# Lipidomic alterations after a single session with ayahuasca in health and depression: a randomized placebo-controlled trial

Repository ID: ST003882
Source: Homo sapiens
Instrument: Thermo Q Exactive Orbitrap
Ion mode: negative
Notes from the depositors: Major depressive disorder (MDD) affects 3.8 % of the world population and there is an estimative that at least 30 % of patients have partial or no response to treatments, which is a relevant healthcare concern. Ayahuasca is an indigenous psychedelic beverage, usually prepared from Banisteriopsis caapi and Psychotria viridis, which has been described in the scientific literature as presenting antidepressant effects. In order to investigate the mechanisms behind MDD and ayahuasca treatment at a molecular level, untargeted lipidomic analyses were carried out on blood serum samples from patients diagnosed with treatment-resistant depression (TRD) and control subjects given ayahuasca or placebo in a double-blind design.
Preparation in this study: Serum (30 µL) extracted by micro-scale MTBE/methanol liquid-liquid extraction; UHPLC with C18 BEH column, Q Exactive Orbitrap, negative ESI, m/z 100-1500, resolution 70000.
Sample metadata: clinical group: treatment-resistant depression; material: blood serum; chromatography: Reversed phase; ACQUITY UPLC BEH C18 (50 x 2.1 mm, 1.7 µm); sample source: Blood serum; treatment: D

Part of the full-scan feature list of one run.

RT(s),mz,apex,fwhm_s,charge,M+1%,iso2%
182,129.0193,1.0e5,77,-,-,-
182,496.8897,7.6e4,13,-,-,-
182,139.0231,7.4e4,99,-,-,-
183,412.8737,1.2e5,93,-,-,-
183,524.2782,9.9e4,5,-,-,-
183,165.0192,7.8e4,51,-,-,-
184,141.0112,2.6e5,44,-,-,-
184,146.9601,1.4e5,21,-,-,-
184,113.0244,6.7e4,16,-,-,-
185,350.8499,7.7e4,76,-,-,-
186,547.8626,9.9e4,83,-,-,-
186,452.8727,7.9e4,70,-,-,-
187,311.9015,4.0e5,138,-,-,-
187,329.2485,1.4e5,11,-,-,-
188,347.1714,2.1e5,7,-,-,-
188,356.9766,9.6e4,79,-,-,-
188,147.9701,7.0e4,13,-,-,-
188,337.1426,2.3e5,5,-,-,-
188,365.8885,1.5e5,125,-,-,-
188,125.9000,9.1e4,23,-,-,-
188,113.0608,8.5e4,86,-,-,-
188,367.8853,6.7e4,7,-,-,-
189,339.1394,8.9e4,5,-,-,-
189,358.9515,7.9e4,10,-,-,-
190,471.8824,6.8e4,8,-,-,-
191,230.9346,6.7e4,37,-,-,-
193,500.2783,1.5e5,6,-,-,-
193,146.9603,1.4e5,26,-,-,-
193,146.9183,7.2e4,37,-,-,-
194,299.1498,7.1e4,13,-,-,-
194,396.1458,6.8e4,52,-,-,-
194,111.0200,6.7e4,53,-,-,-
194,216.9867,1.2e5,20,-,-,-
194,347.8781,1.1e5,69,-,-,-
194,290.9059,9.5e4,157,-,-,-
194,215.1650,6.6e4,13,-,-,-
195,289.9085,1.5e5,133,-,-,-
195,216.9176,1.5e5,7,-,-,-
195,271.2278,9.2e4,7,-,-,-
195,550.8398,9.2e4,39,-,-,-
196,468.8365,8.0e4,18,-,-,-
196,381.0324,7.0e4,9,-,-,-
196,255.1238,6.8e4,20,-,-,-
197,348.2754,1.9e5,27,-,-,-
197,141.0615,1.2e5,12,-,-,-
197,157.9942,7.5e4,4,-,-,-
197,245.1029,6.6e4,36,-,-,-
197,412.8950,1.8e5,46,-,-,-
197,283.1915,8.5e4,5,-,-,-
199,537.3463,1.1e5,13,-,-,-
199,220.0106,8.8e4,26,-,-,-
200,532.9812,2.1e5,27,-,-,-
200,243.1601,7.8e4,81,-,-,-
200,272.9229,7.8e4,29,-,-,-
200,472.9168,9.7e4,38,-,-,-
200,492.9612,7.7e4,19,-,-,-
200,131.0614,7.1e4,16,-,-,-
201,360.9766,3.0e5,37,-,-,-
201,267.2329,1.7e5,8,-,-,-
201,412.9501,1.4e5,24,-,-,-
201,237.9503,1.2e5,116,-,-,-
201,171.0662,9.7e4,39,-,-,-
202,330.8926,2.7e5,49,-,-,-
202,236.9531,1.7e5,43,-,-,-
202,353.9293,9.4e4,21,-,-,-
202,229.1442,8.0e4,13,-,-,-
202,257.1395,7.9e4,40,-,-,-
202,302.9989,1.4e5,34,-,-,-
202,395.9825,1.2e5,20,-,-,-
202,271.1188,1.1e5,18,-,-,-
202,188.9718,8.6e4,49,-,-,-
203,469.8852,2.6e5,108,-,-,-
203,209.9341,2.4e5,108,-,-,-
203,224.9928,1.6e5,35,-,-,-
203,568.9476,1.2e5,18,-,-,-
203,490.8732,1.1e5,24,-,-,-
203,274.9619,8.7e4,29,-,-,-
203,256.9580,8.4e4,12,-,-,-
203,136.0165,7.5e4,4,-,-,-
203,173.0454,6.6e4,5,-,-,-
204,217.0116,3.5e5,47,-,-,-
204,476.9845,3.0e5,15,-,-,-
204,269.0131,1.9e5,19,-,-,-
204,203.9826,1.7e5,38,-,-,-
204,157.0354,1.3e5,15,-,-,-
204,320.9925,8.5e4,10,-,-,-
204,230.9345,7.4e4,16,-,-,-
205,394.9812,3.9e5,17,-,-,-
205,400.9981,3.0e5,31,-,-,-
205,365.0313,2.3e5,18,-,-,-
205,538.9981,2.2e5,29,-,-,-
205,467.3117,1.7e5,7,-,-,-
205,380.0050,1.4e5,11,-,-,-
205,219.9990,1.1e5,24,-,-,-
205,211.9312,1.0e5,92,-,-,-
205,425.0399,9.3e4,11,-,-,-
205,316.9121,9.1e4,32,-,-,-
205,279.0390,8.8e4,25,-,-,-
205,225.1494,7.2e4,28,-,-,-
205,113.0244,6.6e4,32,-,-,-
205,441.0176,4.0e5,19,-,-,-
205,216.9944,3.7e5,56,1,15,-
205,287.9114,3.3e5,166,-,-,-
205,379.0036,3.3e5,14,-,-,-
205,330.9469,1.6e5,25,-,-,-
205,614.9842,1.5e5,26,-,-,-
205,364.9281,1.1e5,94,-,-,-
205,125.8999,1.1e5,51,-,-,-
205,271.9256,9.7e4,20,-,-,-
205,417.3220,9.1e4,60,-,-,-
205,189.9795,8.6e4,48,-,-,-
205,127.0764,8.3e4,125,-,-,-
205,178.9782,8.3e4,34,-,-,-
205,403.1968,8.0e4,7,-,-,-
205,184.0102,7.6e4,10,-,-,-
205,338.9134,7.0e4,9,-,-,-
206,343.0369,3.2e5,15,1,37,46
206,344.9988,2.6e5,14,-,-,-
206,517.0036,2.1e5,19,-,-,-
206,159.0148,1.3e5,10,-,-,-
206,194.9279,1.3e5,13,-,-,-
206,222.9764,1.3e5,18,-,-,-
206,301.0106,1.2e5,27,-,-,-
206,141.0619,1.2e5,15,-,-,-
206,523.0206,1.1e5,14,-,-,-
206,406.9359,9.3e4,99,-,-,-
206,501.0266,9.0e4,13,-,-,-
206,357.9741,8.2e4,7,-,-,-
206,412.9371,7.8e4,12,-,-,-
206,116.0798,7.4e4,32,-,-,-
207,373.8974,3.1e5,114,-,-,-
207,217.0874,2.2e5,6,-,-,-
207,176.9809,1.9e5,23,-,-,-
207,396.9821,1.6e5,18,-,-,-
207,216.9148,1.2e5,4,-,-,-
207,140.9862,9.7e4,98,-,-,-
207,476.2778,7.9e4,7,-,-,-
208,256.9458,3.9e5,26,-,-,-
208,318.9949,3.6e5,30,1,19,-
208,174.9924,3.1e5,55,-,-,-
208,336.9516,2.2e5,18,-,-,-
208,201.0157,1.5e5,21,-,-,-
208,451.8751,1.4e5,47,-,-,-
208,428.9148,1.4e5,27,-,-,-
208,201.0332,1.0e5,16,-,-,-
208,149.0606,9.0e4,29,-,-,-
208,238.9957,8.3e4,48,-,-,-
208,201.1015,8.0e4,19,-,-,-
208,182.9888,6.8e4,10,-,-,-
208,314.9156,3.0e5,21,-,-,-
208,194.9556,2.3e5,31,-,-,-
208,314.9802,1.9e5,54,-,-,-
208,188.0051,1.0e5,10,-,-,-
208,492.8507,9.9e4,9,-,-,-
208,241.1807,9.5e4,34,-,-,-
208,401.2179,8.5e4,67,-,-,-
208,225.1133,7.4e4,48,-,-,-
208,518.0050,7.3e4,7,-,-,-
208,494.9399,7.2e4,10,-,-,-
208,354.9256,6.8e4,10,-,-,-
209,390.9136,2.2e5,43,-,-,-
209,216.9886,1.7e5,18,-,-,-
209,418.9544,7.0e4,21,-,-,-
209,200.9504,7.0e4,12,-,-,-
210,204.0263,2.7e5,24,-,-,-
210,414.8725,7.4e4,77,-,-,-
210,221.9992,1.2e5,28,-,-,-
210,251.1481,7.8e4,6,-,-,-
210,286.9509,6.7e4,8,-,-,-
211,216.9182,1.9e5,15,-,-,-
211,378.9850,1.5e5,22,-,-,-
211,140.9722,1.2e5,18,-,-,-
211,442.0197,1.0e5,23,-,-,-
211,599.0065,9.1e4,18,-,-,-
211,156.9514,8.0e4,17,-,-,-
211,414.9288,7.6e4,6,-,-,-
211,309.0317,7.2e4,11,-,-,-
211,161.0455,7.1e4,69,-,-,-
211,431.2287,7.0e4,3,-,-,-
211,123.0564,6.9e4,20,-,-,-
212,295.9201,2.2e5,107,-,-,-
212,468.8367,1.1e5,28,-,-,-
212,194.9816,9.4e4,22,-,-,-
212,301.1656,8.1e4,7,-,-,-
212,471.8822,7.0e4,12,-,-,-
213,268.9014,2.7e5,179,-,-,-
213,203.9907,2.0e5,27,-,-,-
213,442.8664,1.7e5,123,-,-,-
213,392.8926,1.1e5,31,-,-,-
213,141.0244,1.0e5,4,-,-,-
213,131.0614,8.0e4,12,-,-,-
213,478.9838,7.3e4,24,-,-,-
213,361.2595,7.2e4,5,-,-,-
213,157.0504,7.1e4,18,-,-,-
213,345.1552,6.9e4,9,-,-,-
213,136.0165,6.8e4,27,-,-,-
213,249.1496,6.7e4,67,-,-,-
213,188.8975,2.2e5,174,-,-,-
213,408.8695,1.7e5,30,-,-,-
213,270.8985,1.3e5,83,-,-,-
213,477.9856,1.0e5,18,-,-,-
213,206.9804,9.2e4,32,-,-,-
213,300.0806,8.7e4,36,-,-,-
213,169.0170,8.1e4,31,-,-,-
213,435.8610,7.8e4,6,-,-,-
213,165.0408,7.8e4,11,-,-,-
213,519.2790,7.0e4,6,-,-,-
215,328.9588,2.5e5,207,-,-,-
215,348.8754,2.2e5,99,-,-,-
215,117.0557,9.8e4,35,-,-,-
215,194.9399,7.2e4,34,-,-,-
215,299.1499,7.0e4,15,-,-,-
216,122.0248,7.1e4,7,-,-,-
216,256.9579,6.6e4,4,-,-,-
216,216.9148,1.2e5,4,-,-,-
216,315.9159,9.3e4,38,-,-,-
216,332.8838,7.1e4,4,-,-,-
217,305.2486,2.3e5,7,-,-,-
217,229.1442,7.7e4,17,-,-,-
217,309.0319,6.9e4,4,-,-,-
217,257.1029,6.9e4,10,-,-,-
217,127.9965,6.9e4,10,-,-,-
218,264.9460,2.1e5,46,-,-,-
218,255.1238,6.9e4,15,-,-,-
219,141.0113,2.3e5,13,-,-,-
219,276.9312,1.0e5,7,-,-,-
219,366.8858,3.4e5,134,-,-,-
221,157.9941,6.8e4,6,-,-,-
221,396.1458,7.1e4,13,-,-,-
222,146.9598,1.3e5,36,-,-,-
222,431.2282,7.7e4,10,-,-,-
224,470.8849,9.9e4,53,-,-,-
224,201.0352,9.2e4,4,-,-,-
224,253.1444,7.0e4,11,-,-,-
224,367.8856,6.6e4,20,-,-,-
224,543.2974,2.1e5,7,1,43,-
224,241.1445,8.3e4,24,-,-,-
224,301.0776,7.4e4,22,-,-,-
225,316.9247,1.0e5,75,-,-,-
226,251.1482,8.6e4,74,-,-,-
226,111.0200,7.4e4,51,-,-,-
226,213.1135,6.7e4,8,-,-,-
227,225.1494,7.3e4,17,-,-,-
227,301.1656,6.8e4,11,-,-,-
227,433.9550,1.5e5,67,-,-,-
228,448.8459,9.2e4,23,-,-,-
228,197.1183,6.9e4,24,-,-,-
228,235.9208,6.8e4,40,-,-,-
229,140.9719,1.2e5,38,-,-,-
229,230.9345,7.3e4,29,-,-,-
229,330.9016,6.6e4,7,-,-,-
230,334.8966,2.8e5,123,-,-,-
230,142.9097,8.4e4,40,-,-,-
230,286.9508,8.1e4,26,-,-,-
230,172.1060,7.1e4,35,-,-,-
230,315.9272,3.9e5,185,-,-,-
230,188.0352,1.6e5,46,-,-,-
230,357.9746,7.4e4,9,-,-,-
233,249.1495,9.7e4,15,-,-,-
233,141.0628,9.1e4,8,-,-,-
233,216.9204,8.8e4,4,-,-,-
233,140.9737,8.0e4,4,-,-,-
233,229.0445,7.3e4,49,-,-,-
233,410.1620,7.7e4,23,-,-,-
233,116.0798,7.4e4,29,-,-,-
234,385.9703,1.5e5,108,-,-,-
234,218.9632,9.7e4,21,-,-,-
234,217.1080,7.5e4,32,-,-,-
235,393.9041,2.2e5,94,-,-,-
235,141.0124,1.7e5,16,-,-,-
235,141.0612,1.2e5,45,-,-,-
235,201.0160,7.6e4,19,-,-,-
235,136.9359,7.5e4,20,-,-,-
235,127.0764,6.9e4,32,-,-,-
235,426.8526,6.7e4,15,-,-,-
236,256.9193,1.5e5,60,-,-,-
236,178.9631,1.0e5,27,-,-,-
236,389.1816,7.6e4,10,-,-,-
236,231.9433,7.4e4,12,-,-,-
236,352.8571,7.1e4,8,-,-,-
236,413.2217,2.4e5,7,-,-,-
236,491.2459,7.4e4,7,-,-,-
236,397.2441,6.8e4,6,-,-,-
237,271.2280,7.7e4,15,-,-,-
237,367.8857,7.6e4,10,-,-,-
237,254.9067,7.4e4,32,-,-,-
238,141.0243,1.1e5,49,-,-,-
238,424.8560,1.1e5,81,-,-,-
238,418.9129,8.4e4,81,-,-,-
238,259.1187,7.9e4,29,-,-,-
238,123.0564,7.4e4,19,-,-,-
240,146.9600,1.3e5,33,-,-,-
240,339.2903,8.0e4,7,-,-,-
241,314.8732,7.2e4,47,-,-,-
241,436.8578,8.2e4,7,-,-,-
242,572.8047,1.1e5,39,-,-,-
242,147.9701,7.5e4,8,-,-,-
243,396.1457,9.6e4,29,-,-,-
243,156.9514,8.4e4,53,-,-,-
243,457.9977,6.7e4,18,-,-,-
244,127.9965,7.0e4,21,-,-,-
244,229.1078,7.6e4,15,-,-,-
244,353.9291,6.7e4,5,-,-,-
245,190.8945,1.7e5,167,-,-,-
246,336.8936,1.4e5,88,-,-,-
246,146.9600,1.3e5,12,-,-,-
247,256.9580,9.3e4,86,-,-,-
247,173.0454,8.0e4,67,-,-,-
247,387.2023,6.8e4,35,-,-,-
247,275.0263,1.0e5,107,-,-,-
247,357.9747,8.8e4,10,-,-,-
247,361.1868,7.5e4,31,-,-,-
248,136.8630,7.8e4,30,-,-,-
248,521.2375,7.5e4,8,-,-,-
248,287.0444,6.7e4,7,-,-,-
249,114.9362,7.1e4,32,-,-,-
249,432.8328,6.8e4,7,-,-,-
249,165.0193,6.7e4,19,-,-,-
249,141.0111,2.4e5,40,-,-,-
249,389.1816,7.2e4,17,-,-,-
249,257.1029,6.7e4,29,-,-,-
250,113.0608,1.0e5,130,-,-,-
250,219.9991,8.3e4,40,-,-,-
250,376.8913,7.7e4,45,-,-,-
250,283.1549,6.8e4,4,-,-,-
252,217.0139,2.5e5,32,-,-,-
252,410.1621,7.0e4,10,-,-,-
252,345.1553,6.7e4,30,-,-,-
253,141.0628,9.8e4,9,-,-,-
253,217.0904,8.7e4,6,-,-,-
254,146.9600,1.3e5,23,-,-,-
254,249.1495,6.7e4,19,-,-,-
255,125.9001,1.3e5,30,-,-,-
255,216.9191,1.3e5,9,-,-,-
255,140.9726,1.2e5,18,-,-,-
255,165.0408,9.7e4,102,-,-,-
255,435.8610,9.4e4,71,-,-,-
255,217.1081,7.4e4,25,-,-,-
255,122.0248,6.9e4,24,-,-,-
255,197.1184,6.7e4,10,-,-,-
256,217.0174,1.1e5,13,-,-,-
256,283.1915,6.7e4,43,-,-,-
257,428.3378,1.0e5,7,-,-,-
257,291.0075,6.9e4,6,-,-,-
257,274.8796,6.8e4,13,-,-,-
257,215.1651,6.7e4,48,-,-,-
258,301.1655,8.1e4,16,-,-,-
258,494.8280,7.2e4,48,-,-,-
258,186.1136,1.1e5,57,-,-,-
259,332.8837,1.0e5,9,-,-,-
260,257.1030,7.8e4,27,-,-,-
260,396.8764,6.9e4,30,-,-,-
260,113.0245,7.4e4,21,-,-,-
260,358.9513,7.2e4,10,-,-,-
261,378.2391,8.6e4,7,-,-,-
261,452.0722,6.9e4,15,-,-,-
261,223.7982,6.8e4,45,-,-,-
261,618.2977,6.6e4,9,-,-,-
261,222.9764,6.6e4,4,-,-,-
262,307.9930,2.3e5,156,-,-,-
262,331.2642,1.2e5,6,-,-,-
262,169.1234,7.0e4,32,-,-,-
262,169.0170,6.8e4,22,-,-,-
263,130.9922,1.9e5,53,-,-,-
263,139.0231,7.4e4,10,-,-,-
263,278.0006,3.0e5,188,-,-,-
263,439.2375,1.6e5,6,-,-,-
263,452.2780,1.4e5,7,-,-,-
263,471.2816,8.9e4,5,-,-,-
263,111.0200,7.7e4,9,-,-,-
264,319.0338,7.5e4,18,-,-,-
264,240.9453,7.2e4,29,-,-,-
264,145.0982,7.1e4,15,-,-,-
264,194.9399,6.7e4,22,-,-,-
265,183.0047,7.2e4,72,-,-,-
266,216.9888,1.0e5,4,-,-,-
266,520.2417,8.7e4,14,-,-,-
266,231.0872,6.8e4,49,-,-,-
267,229.0447,8.3e4,21,-,-,-
267,357.1919,8.0e4,39,-,-,-
267,343.1757,7.7e4,12,-,-,-
267,301.0775,7.5e4,21,-,-,-
267,157.0355,7.0e4,13,-,-,-
268,149.0607,7.9e4,56,-,-,-
268,286.9508,7.2e4,21,-,-,-
268,301.1292,7.0e4,27,-,-,-
270,451.8751,7.0e4,15,-,-,-
271,280.2362,9.3e4,53,-,-,-
271,259.1552,7.5e4,52,-,-,-
272,141.0113,2.3e5,18,-,-,-
272,146.9600,1.3e5,11,-,-,-
273,140.9735,8.8e4,6,-,-,-
273,298.1563,7.4e4,11,-,-,-
273,230.0280,7.2e4,36,-,-,-
273,276.9314,7.0e4,10,-,-,-
273,389.1815,7.0e4,13,-,-,-
273,213.1135,6.9e4,25,-,-,-
273,396.1458,6.7e4,7,-,-,-
274,415.2335,8.5e4,63,-,-,-
274,375.1661,7.3e4,36,-,-,-
